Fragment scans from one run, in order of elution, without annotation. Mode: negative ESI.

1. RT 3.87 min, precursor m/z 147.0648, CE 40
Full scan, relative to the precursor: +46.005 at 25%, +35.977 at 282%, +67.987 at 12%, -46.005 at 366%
strong (>30%): 59.012 70.028 85.028 101.059 103.002 120.065 147.065
medium (5-30%): 57.033 87.007 129.018

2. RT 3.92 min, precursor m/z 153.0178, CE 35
strong (>30%): 67.029 111.019
medium (5-30%): 111.044
weak (<5%): 83.049 84.020 121.921

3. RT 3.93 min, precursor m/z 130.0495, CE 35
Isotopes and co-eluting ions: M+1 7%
strong (>30%): 88.039
medium (5-30%): 130.050
weak (<5%): 58.028 85.064 87.044 88.061 89.042

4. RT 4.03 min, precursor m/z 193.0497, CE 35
strong (>30%): 59.012 124.006 152.001
medium (5-30%): 78.957 79.956 80.964 106.979 151.050 165.031 177.021

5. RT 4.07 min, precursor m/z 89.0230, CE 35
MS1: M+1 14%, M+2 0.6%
strong (>30%): 89.023
weak (<5%): 71.012 87.007

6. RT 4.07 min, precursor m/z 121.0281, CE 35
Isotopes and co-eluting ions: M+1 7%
strong (>30%): 121.028
medium (5-30%): 93.033
weak (<5%): 54.034

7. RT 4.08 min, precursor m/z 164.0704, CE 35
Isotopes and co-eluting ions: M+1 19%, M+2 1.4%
strong (>30%): 72.008 147.044 164.070
medium (5-30%): 91.039 120.044
weak (<5%): 59.012 89.023 121.028 121.039 148.047

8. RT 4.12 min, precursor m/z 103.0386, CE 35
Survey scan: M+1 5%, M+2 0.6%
strong (>30%): 59.012 73.028 103.039

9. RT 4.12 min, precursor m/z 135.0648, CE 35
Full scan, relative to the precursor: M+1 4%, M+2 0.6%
strong (>30%): 87.044
medium (5-30%): 69.033 71.012 85.028 135.065
weak (<5%): 55.018 88.047

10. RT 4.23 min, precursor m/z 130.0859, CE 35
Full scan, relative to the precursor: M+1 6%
strong (>30%): 130.086
weak (<5%): 88.039

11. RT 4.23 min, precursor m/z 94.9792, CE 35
strong (>30%): 76.969 94.979
medium (5-30%): 79.956
weak (<5%): 62.963

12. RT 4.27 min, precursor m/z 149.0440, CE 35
strong (>30%): 75.007 149.044
medium (5-30%): 58.029 63.961 72.992 74.023 78.958 105.065 121.029

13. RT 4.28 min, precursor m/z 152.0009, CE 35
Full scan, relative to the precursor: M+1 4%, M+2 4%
strong (>30%): 152.001
medium (5-30%): 79.956 80.964 106.979
weak (<5%): 88.039 108.044 109.039 149.985

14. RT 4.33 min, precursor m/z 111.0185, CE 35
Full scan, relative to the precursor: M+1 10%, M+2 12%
strong (>30%): 68.994
medium (5-30%): 69.033
weak (<5%): 59.649 71.701

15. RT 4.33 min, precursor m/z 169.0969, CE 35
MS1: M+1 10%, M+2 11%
strong (>30%): 125.096 169.097
medium (5-30%): 71.012 82.028 125.034 130.086
weak (<5%): 90.033 99.043 125.043 126.030

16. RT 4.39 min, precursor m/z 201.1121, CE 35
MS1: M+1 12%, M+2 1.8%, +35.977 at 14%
strong (>30%): 139.111 183.101 201.112
weak (<5%): 57.033 59.012 86.023 111.080 115.019 157.086 157.122

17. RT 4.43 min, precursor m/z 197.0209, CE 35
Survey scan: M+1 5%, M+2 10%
strong (>30%): 80.973
medium (5-30%): 61.987
weak (<5%): 78.958 109.039 153.029 153.091 197.019

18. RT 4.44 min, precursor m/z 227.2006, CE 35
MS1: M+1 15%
strong (>30%): 227.201
weak (<5%): 59.012 61.987 82.027 92.033 139.111 152.000 183.102 195.150

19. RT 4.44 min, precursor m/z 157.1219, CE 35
strong (>30%): 113.060 157.122
medium (5-30%): 59.012 90.970
weak (<5%): 85.028 94.979 95.009 97.065 111.018 125.020

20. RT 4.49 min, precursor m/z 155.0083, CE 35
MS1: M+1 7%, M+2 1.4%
strong (>30%): 111.019
weak (<5%): 67.029 112.022

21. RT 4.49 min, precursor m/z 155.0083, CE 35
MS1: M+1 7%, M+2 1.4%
strong (>30%): 113.059
medium (5-30%): 69.033 90.970 95.011 95.049 111.019 112.022 113.024 113.096 139.075

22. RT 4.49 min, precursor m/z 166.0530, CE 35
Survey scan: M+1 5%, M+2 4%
strong (>30%): 61.987 81.952 125.096
medium (5-30%): 71.012 81.960 82.952 82.959 124.038 125.034 153.004

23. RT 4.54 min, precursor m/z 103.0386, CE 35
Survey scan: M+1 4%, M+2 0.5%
strong (>30%): 59.012 73.028 103.039
medium (5-30%): 57.033 59.024
weak (<5%): 85.028

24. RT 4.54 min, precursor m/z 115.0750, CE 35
strong (>30%): 71.012 74.023 115.075
medium (5-30%): 59.984 68.994 71.049 72.044
weak (<5%): 59.012 72.016 87.055

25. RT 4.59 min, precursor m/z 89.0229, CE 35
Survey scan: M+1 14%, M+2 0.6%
strong (>30%): 89.023
weak (<5%): 71.012 87.007

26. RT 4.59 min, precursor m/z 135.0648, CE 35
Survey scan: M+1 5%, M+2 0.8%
strong (>30%): 87.044
medium (5-30%): 55.018 69.033 71.012 85.028 109.941 135.065
weak (<5%): 63.961 87.022 88.047

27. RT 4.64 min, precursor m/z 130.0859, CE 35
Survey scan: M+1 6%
strong (>30%): 130.086
weak (<5%): 59.024 84.080

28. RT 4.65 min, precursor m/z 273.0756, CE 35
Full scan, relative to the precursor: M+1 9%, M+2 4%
strong (>30%): 61.987

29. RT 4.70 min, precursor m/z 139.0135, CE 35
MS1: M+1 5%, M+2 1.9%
strong (>30%): 95.024
medium (5-30%): 67.029
weak (<5%): 96.027

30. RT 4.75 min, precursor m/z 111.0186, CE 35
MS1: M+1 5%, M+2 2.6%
strong (>30%): 68.994
medium (5-30%): 69.033 70.028
weak (<5%): 58.917 73.977 75.973 76.044

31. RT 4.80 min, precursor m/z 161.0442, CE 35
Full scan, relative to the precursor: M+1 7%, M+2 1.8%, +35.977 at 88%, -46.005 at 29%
strong (>30%): 61.987 119.024 120.044 147.044
medium (5-30%): 71.012 73.028 75.007 89.023 96.965 101.023

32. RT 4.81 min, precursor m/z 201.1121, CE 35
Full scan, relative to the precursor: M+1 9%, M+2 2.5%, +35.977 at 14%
strong (>30%): 139.111 183.101 201.112
medium (5-30%): 61.987
weak (<5%): 57.033 59.012 95.023 111.080 129.055 157.122

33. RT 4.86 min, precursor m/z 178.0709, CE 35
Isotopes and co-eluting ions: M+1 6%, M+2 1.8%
strong (>30%): 60.992
medium (5-30%): 61.987 116.070
weak (<5%): 135.019

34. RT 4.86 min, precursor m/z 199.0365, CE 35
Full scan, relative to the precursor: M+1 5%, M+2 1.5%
strong (>30%): 62.963 199.037
medium (5-30%): 80.973 128.995
weak (<5%): 58.992 68.994 146.986 155.106

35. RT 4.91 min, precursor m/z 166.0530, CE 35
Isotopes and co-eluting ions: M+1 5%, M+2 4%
strong (>30%): 79.956 166.053
medium (5-30%): 68.994
weak (<5%): 80.964

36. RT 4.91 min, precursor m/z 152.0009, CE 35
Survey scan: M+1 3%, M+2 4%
strong (>30%): 152.001
medium (5-30%): 65.013 65.997 79.956 80.964 106.979
weak (<5%): 81.044 88.039 109.039 124.062

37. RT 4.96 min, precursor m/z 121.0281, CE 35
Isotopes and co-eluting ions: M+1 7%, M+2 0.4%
strong (>30%): 121.028
medium (5-30%): 93.033
weak (<5%): 108.020

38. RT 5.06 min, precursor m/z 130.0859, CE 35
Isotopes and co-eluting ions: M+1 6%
strong (>30%): 130.086
weak (<5%): 59.024 86.060 112.039 113.024 121.156

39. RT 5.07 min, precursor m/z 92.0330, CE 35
strong (>30%): 92.033
weak (<5%): 50.054 51.916 73.010 74.022 75.989 90.017

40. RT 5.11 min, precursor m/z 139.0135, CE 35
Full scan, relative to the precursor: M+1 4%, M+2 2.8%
strong (>30%): 95.024
medium (5-30%): 67.029
weak (<5%): 96.027

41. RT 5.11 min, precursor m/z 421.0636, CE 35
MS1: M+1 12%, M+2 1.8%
strong (>30%): 199.037
medium (5-30%): 62.963
weak (<5%): 80.973

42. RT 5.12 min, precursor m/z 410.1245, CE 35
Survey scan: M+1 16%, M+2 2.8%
strong (>30%): 199.037
medium (5-30%): 62.963
weak (<5%): 80.973

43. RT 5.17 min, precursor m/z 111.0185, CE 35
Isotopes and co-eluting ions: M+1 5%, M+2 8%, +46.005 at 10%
strong (>30%): 111.019
medium (5-30%): 67.029 68.013 80.994 91.905

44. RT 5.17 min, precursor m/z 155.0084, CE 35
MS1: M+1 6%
strong (>30%): 113.059
medium (5-30%): 56.977 71.009 85.028 90.970 109.936 113.034 114.018

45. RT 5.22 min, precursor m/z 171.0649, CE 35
strong (>30%): 129.091
medium (5-30%): 87.055 99.007 101.071 111.080 127.050 127.075 129.054 154.946 155.045

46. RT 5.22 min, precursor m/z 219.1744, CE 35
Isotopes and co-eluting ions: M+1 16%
strong (>30%): 219.175
weak (<5%): 219.090 219.139 219.220 219.247 219.270

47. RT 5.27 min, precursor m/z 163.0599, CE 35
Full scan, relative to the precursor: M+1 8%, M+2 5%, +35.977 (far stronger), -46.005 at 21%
strong (>30%): 101.023 113.023 163.060
medium (5-30%): 59.012 71.012 83.012 85.028 96.965 119.024 131.033

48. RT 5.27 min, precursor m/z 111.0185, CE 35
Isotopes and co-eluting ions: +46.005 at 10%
strong (>30%): 68.994
medium (5-30%): 70.028 85.028
weak (<5%): 53.024 61.917 99.972

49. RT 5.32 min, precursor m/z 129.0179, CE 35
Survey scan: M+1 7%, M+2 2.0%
strong (>30%): 57.033 58.992 67.017 68.994 85.028
medium (5-30%): 71.012 86.060 129.018
weak (<5%): 83.012 112.039

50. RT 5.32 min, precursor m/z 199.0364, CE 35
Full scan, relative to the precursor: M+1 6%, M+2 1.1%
strong (>30%): 62.963 199.037
medium (5-30%): 80.973

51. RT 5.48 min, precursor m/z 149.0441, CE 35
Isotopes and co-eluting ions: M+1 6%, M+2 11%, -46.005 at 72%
strong (>30%): 65.013 65.997 80.964 83.943 108.019 108.044 122.036 136.015 137.877

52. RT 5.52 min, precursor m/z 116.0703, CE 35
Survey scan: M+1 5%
strong (>30%): 116.070
weak (<5%): 60.992 72.044 73.028 98.023

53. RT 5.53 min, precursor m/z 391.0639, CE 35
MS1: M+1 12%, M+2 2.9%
strong (>30%): 129.018
medium (5-30%): 57.033 85.028 191.019 199.036
weak (<5%): 62.963 71.012 101.023

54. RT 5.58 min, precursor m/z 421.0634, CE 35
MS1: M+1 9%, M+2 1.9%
strong (>30%): 199.037
medium (5-30%): 62.963
weak (<5%): 80.973

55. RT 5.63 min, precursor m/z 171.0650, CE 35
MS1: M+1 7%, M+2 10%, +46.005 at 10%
strong (>30%): 111.055 129.091 155.045
medium (5-30%): 58.028 96.008 101.071 111.080 127.050 154.946 154.958

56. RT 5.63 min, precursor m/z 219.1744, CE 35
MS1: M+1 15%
strong (>30%): 219.174
weak (<5%): 132.044

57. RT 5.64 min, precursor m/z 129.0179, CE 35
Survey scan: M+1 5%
strong (>30%): 70.028 87.044 88.039 102.018
medium (5-30%): 59.013 59.024 74.042 80.994 85.064 87.922

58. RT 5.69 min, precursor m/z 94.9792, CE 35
strong (>30%): 76.969 94.979

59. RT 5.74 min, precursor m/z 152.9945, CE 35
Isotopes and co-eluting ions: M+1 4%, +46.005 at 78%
strong (>30%): 62.963 80.973 111.019 137.982
medium (5-30%): 68.013 84.008 93.033 111.080 112.002 136.998

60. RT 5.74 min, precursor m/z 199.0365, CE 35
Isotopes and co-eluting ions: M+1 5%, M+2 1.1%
strong (>30%): 62.963 199.036
medium (5-30%): 80.973
weak (<5%): 128.995

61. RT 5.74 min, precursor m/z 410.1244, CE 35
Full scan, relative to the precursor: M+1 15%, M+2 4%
strong (>30%): 199.037
medium (5-30%): 62.963
weak (<5%): 80.973

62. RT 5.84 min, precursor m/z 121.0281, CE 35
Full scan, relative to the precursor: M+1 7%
strong (>30%): 121.028
medium (5-30%): 93.033
weak (<5%): 94.991 97.862 108.020

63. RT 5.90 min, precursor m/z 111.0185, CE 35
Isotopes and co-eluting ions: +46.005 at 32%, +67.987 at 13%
strong (>30%): 67.029 111.019
medium (5-30%): 51.928 57.019 62.906 62.923 67.894 107.092

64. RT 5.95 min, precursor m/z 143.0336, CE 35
strong (>30%): 56.994 101.059
medium (5-30%): 71.013 71.049 74.023 83.049 88.039 101.023 102.055 103.049

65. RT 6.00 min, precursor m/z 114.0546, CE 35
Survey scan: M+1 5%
strong (>30%): 114.055
weak (<5%): 66.033 71.012 86.023 112.039

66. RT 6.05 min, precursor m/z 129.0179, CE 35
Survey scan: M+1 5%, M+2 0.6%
strong (>30%): 58.992 67.017 68.994 85.028
medium (5-30%): 57.033 129.018
weak (<5%): 51.016 51.944 57.031 86.024

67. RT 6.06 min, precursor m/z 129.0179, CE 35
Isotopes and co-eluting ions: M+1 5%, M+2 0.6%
strong (>30%): 70.028 88.039 102.018 114.018
medium (5-30%): 72.008 72.992 80.994 85.064 86.024 87.044

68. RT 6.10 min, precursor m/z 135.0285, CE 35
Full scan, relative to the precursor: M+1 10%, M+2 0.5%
strong (>30%): 75.007 135.028
medium (5-30%): 72.992 117.018
weak (<5%): 59.012 71.012 76.011 87.007 89.023

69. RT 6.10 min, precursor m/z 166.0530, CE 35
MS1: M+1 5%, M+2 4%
strong (>30%): 79.956 166.053
medium (5-30%): 68.994
weak (<5%): 80.964

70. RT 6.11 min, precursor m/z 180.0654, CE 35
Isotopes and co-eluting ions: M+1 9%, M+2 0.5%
strong (>30%): 72.008 119.049 163.039 180.065
medium (5-30%): 93.033
weak (<5%): 74.023 108.020 134.060 136.047 164.042

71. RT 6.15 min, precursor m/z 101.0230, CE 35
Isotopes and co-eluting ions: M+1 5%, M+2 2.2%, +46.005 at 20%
strong (>30%): 56.994 60.992
medium (5-30%): 57.033 99.041
weak (<5%): 71.012 73.028 73.039 101.023

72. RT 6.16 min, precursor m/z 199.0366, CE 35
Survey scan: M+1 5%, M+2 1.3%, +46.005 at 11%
strong (>30%): 62.963 128.995 199.037
medium (5-30%): 58.992 68.994 80.973 146.986

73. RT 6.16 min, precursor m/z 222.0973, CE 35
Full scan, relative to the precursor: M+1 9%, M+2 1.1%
strong (>30%): 60.992 73.028 101.023
medium (5-30%): 57.033 59.012 59.984 71.012 87.007 130.049
weak (<5%): 83.012

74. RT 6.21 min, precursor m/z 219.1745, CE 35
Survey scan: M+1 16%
strong (>30%): 219.175
weak (<5%): 60.992 132.044 149.000 176.034

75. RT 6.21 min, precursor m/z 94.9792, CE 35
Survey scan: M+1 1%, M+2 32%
strong (>30%): 76.969 94.979

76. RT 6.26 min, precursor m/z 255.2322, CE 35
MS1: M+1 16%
strong (>30%): 255.232
weak (<5%): 255.116 255.175 255.261 255.286

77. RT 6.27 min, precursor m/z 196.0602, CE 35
strong (>30%): 78.958 167.010
medium (5-30%): 59.013 68.013 146.081 196.063

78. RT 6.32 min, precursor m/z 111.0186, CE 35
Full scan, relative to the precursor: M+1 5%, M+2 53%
strong (>30%): 80.964 111.018
medium (5-30%): 67.029

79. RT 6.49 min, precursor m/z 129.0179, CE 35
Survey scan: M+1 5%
strong (>30%): 88.039 114.018
medium (5-30%): 70.028 72.992 80.995 85.028 85.064 86.023 87.044 119.868

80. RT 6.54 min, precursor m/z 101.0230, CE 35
strong (>30%): 56.994 60.992
medium (5-30%): 54.028 55.018 57.033 62.996 71.012 73.039 99.041 101.023

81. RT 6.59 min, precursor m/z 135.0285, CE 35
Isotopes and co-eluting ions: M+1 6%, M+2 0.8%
strong (>30%): 75.007 135.028
medium (5-30%): 72.992 89.023 117.018
weak (<5%): 59.012 71.012 96.968

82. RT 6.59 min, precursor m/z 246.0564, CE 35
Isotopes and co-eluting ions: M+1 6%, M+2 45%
strong (>30%): 166.053 196.064
medium (5-30%): 78.958 79.956 152.995 153.998
weak (<5%): 171.005 172.009

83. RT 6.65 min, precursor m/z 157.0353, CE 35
strong (>30%): 97.003 113.059 114.029
medium (5-30%): 140.009 157.036
weak (<5%): 59.024 69.033 85.028 111.080 113.096

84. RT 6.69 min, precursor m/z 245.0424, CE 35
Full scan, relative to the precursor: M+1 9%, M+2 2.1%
strong (>30%): 78.958 152.994 171.005 245.042
weak (<5%): 101.023

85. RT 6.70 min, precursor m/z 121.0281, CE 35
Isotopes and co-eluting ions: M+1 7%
strong (>30%): 121.028
medium (5-30%): 93.033
weak (<5%): 61.910 108.020

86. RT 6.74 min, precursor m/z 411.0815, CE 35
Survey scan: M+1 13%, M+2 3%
strong (>30%): 62.963 347.110 393.071
medium (5-30%): 80.973 329.100 375.061
weak (<5%): 199.036 299.090 345.049 411.085

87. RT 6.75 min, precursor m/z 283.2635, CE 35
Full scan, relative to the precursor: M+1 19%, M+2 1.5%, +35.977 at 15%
strong (>30%): 283.264
weak (<5%): 118.050 248.029

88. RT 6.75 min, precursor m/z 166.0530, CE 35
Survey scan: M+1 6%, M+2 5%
strong (>30%): 79.956 124.014 166.053
medium (5-30%): 68.994 96.019 122.071
weak (<5%): 78.957 80.964 107.047 122.023

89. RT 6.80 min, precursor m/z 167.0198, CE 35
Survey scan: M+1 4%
strong (>30%): 68.994 124.014 167.020
medium (5-30%): 78.957 96.019 132.866
weak (<5%): 75.007 77.014 79.956 142.024

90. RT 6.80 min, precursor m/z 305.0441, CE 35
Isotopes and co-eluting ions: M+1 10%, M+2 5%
strong (>30%): 74.023 94.924 128.034 143.045 160.005
medium (5-30%): 99.055 166.068 179.045 226.054 254.049

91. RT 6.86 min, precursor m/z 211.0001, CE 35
strong (>30%): 120.973 125.059 177.040 188.945 194.919

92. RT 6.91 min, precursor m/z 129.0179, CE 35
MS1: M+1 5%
strong (>30%): 74.023 87.044 87.055
medium (5-30%): 59.012 69.033 88.039 94.923 112.039 113.023 113.034

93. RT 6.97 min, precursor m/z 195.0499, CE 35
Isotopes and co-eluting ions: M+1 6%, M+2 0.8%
strong (>30%): 75.007 177.039 195.050
medium (5-30%): 59.012 71.012 72.992 87.007 89.023 129.018 160.841

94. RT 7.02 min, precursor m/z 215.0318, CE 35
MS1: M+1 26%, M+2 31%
strong (>30%): 77.989 89.023 123.924 128.049

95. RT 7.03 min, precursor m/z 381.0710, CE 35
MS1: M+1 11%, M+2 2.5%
strong (>30%): 62.963 317.100 363.061
medium (5-30%): 80.973 299.089 345.050
weak (<5%): 269.079 315.039 381.070

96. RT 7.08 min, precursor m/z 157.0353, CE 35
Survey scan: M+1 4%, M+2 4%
strong (>30%): 85.039 97.003 114.029
medium (5-30%): 71.024 98.006 113.059
weak (<5%): 68.013 114.054 140.009 157.036

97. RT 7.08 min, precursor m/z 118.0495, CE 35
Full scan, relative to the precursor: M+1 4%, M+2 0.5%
strong (>30%): 72.008 74.023 118.050

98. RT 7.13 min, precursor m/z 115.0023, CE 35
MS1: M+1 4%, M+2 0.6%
strong (>30%): 71.012
medium (5-30%): 115.002
weak (<5%): 72.016

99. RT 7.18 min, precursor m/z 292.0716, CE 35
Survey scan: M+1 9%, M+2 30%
strong (>30%): 168.042 242.079
medium (5-30%): 78.957 152.994
weak (<5%): 171.005

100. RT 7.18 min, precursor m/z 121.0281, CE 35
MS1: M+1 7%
strong (>30%): 121.028
medium (5-30%): 93.033
weak (<5%): 67.066 76.038 108.020

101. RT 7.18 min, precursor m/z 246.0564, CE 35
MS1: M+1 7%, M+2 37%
strong (>30%): 166.053 196.064
medium (5-30%): 78.957
weak (<5%): 79.956

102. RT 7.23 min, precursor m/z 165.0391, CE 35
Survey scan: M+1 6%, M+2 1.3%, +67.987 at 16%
strong (>30%): 75.007 165.039
medium (5-30%): 72.992 87.007 88.039 121.028 129.018 147.029
weak (<5%): 59.012 79.956

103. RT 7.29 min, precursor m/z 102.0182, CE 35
strong (>30%): 60.008
medium (5-30%): 59.013 72.992 86.042
weak (<5%): 54.022 57.991

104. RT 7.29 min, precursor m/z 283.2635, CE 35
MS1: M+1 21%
strong (>30%): 283.264
weak (<5%): 121.028

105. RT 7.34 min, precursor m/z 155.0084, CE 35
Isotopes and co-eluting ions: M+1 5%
strong (>30%): 68.013 155.009
medium (5-30%): 111.019 112.003
weak (<5%): 94.048 138.038

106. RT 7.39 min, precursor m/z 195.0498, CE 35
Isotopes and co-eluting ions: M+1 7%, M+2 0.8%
strong (>30%): 75.007 195.050
medium (5-30%): 59.012 71.012 87.007 89.023 99.007 129.018 160.841 177.039

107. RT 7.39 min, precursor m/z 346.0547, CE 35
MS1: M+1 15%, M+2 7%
strong (>30%): 78.958 96.968
medium (5-30%): 134.046 150.979
weak (<5%): 138.978 211.000 346.055

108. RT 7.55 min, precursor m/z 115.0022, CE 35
strong (>30%): 71.012
medium (5-30%): 68.994 71.049 87.035 115.002
weak (<5%): 58.037 59.012 86.031 97.028 98.023

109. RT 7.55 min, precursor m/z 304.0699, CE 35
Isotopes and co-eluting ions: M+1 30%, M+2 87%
strong (>30%): 124.006
medium (5-30%): 79.956

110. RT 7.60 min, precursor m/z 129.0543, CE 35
strong (>30%): 88.039
medium (5-30%): 58.992 68.994 85.028
weak (<5%): 57.033 67.017 88.016 129.054

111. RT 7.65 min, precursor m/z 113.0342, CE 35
strong (>30%): 68.994 85.028
medium (5-30%): 57.033 70.028 84.020 86.031 95.024 96.008 113.034
weak (<5%): 95.012

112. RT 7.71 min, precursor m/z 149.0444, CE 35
strong (>30%): 104.061 105.065 131.044
medium (5-30%): 59.012 71.012 132.047
weak (<5%): 87.054 89.041 103.058 121.028

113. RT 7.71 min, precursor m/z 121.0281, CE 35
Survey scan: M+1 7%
strong (>30%): 121.028
medium (5-30%): 93.033
weak (<5%): 59.916 77.038 109.004

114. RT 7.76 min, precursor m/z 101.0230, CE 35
strong (>30%): 56.994 60.992
medium (5-30%): 71.012 101.023
weak (<5%): 55.018 57.033 73.028 83.013 99.041

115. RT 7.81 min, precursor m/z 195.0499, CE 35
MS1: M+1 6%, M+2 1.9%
strong (>30%): 75.007 129.018 195.050
medium (5-30%): 71.012 87.007 89.023 99.007 159.029 160.841 177.039

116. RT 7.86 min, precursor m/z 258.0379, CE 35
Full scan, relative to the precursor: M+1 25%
strong (>30%): 102.055 128.034 146.045
weak (<5%): 78.958 110.984 119.908 143.990 152.823 169.122 214.027

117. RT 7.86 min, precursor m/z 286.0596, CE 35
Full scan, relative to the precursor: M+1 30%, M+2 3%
strong (>30%): 166.017
medium (5-30%): 79.956 80.964 124.006
weak (<5%): 136.006

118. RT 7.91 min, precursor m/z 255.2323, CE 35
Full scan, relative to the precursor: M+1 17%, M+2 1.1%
strong (>30%): 255.232
weak (<5%): 78.958

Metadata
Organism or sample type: Mus musculus
MS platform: Thermo Q Exactive Orbitrap
Material: fetal heart
Genotype: Akita diabetic dam
Treatment: 13C-glucose infusion of dam for 3 hours
Time: embryonic day 10
Health: diabetic pregnancy (hyperglycemic)
Dataset: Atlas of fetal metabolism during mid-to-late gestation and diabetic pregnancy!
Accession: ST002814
